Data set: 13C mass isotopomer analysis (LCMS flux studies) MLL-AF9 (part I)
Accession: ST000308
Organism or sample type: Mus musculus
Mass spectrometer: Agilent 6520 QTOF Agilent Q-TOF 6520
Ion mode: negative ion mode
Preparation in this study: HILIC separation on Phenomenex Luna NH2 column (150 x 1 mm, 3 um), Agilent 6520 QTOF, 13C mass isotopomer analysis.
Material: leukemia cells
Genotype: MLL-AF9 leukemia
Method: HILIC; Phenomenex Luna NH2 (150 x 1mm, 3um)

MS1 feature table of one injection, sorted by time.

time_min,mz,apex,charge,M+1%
16.37,250.858,1.5e3,-,-
16.37,278.919,1.5e3,-,-
16.37,678.237,1.4e3,-,-
16.39,330.897,5.9e3,-,-
16.39,96.969,5.7e3,-,-
16.39,315.880,2.6e3,-,-
16.39,170.895,2.1e3,-,-
16.39,452.823,1.5e3,-,-
16.39,178.882,1.4e3,-,-
16.39,354.850,1.4e3,-,-
16.40,198.918,4.5e3,-,-
16.40,352.856,1.6e3,-,-
16.42,194.905,4.1e3,-,-
16.42,234.005,1.4e3,-,-
16.44,132.897,1.9e3,-,-
16.44,311.167,1.4e3,-,-
16.45,196.900,1.6e3,-,-
16.49,826.404,4.6e3,-,-
16.49,832.066,2.2e3,3,124
16.49,999.484,1.5e3,-,-
16.50,825.904,4.5e3,3,150
16.50,991.087,3.9e3,-,-
16.50,825.739,2.3e3,1,76
16.50,995.880,1.9e3,-,-
16.50,831.901,1.9e3,3,202
16.50,195.807,1.6e3,-,-
16.52,999.077,1.9e3,-,-
16.52,286.910,1.9e3,-,-
16.52,996.284,1.6e3,-,-
16.52,519.170,1.5e3,-,-
16.52,998.873,1.3e3,-,-
16.54,154.941,4.8e3,-,-
16.55,996.030,2.4e3,-,-
16.55,323.027,2.0e3,-,-
16.55,291.083,1.8e3,-,-
16.55,325.028,1.7e3,-,-
16.55,999.279,1.7e3,-,-
16.57,344.106,1.4e3,-,-
16.59,272.089,1.7e3,-,-
16.59,313.897,1.3e3,-,-
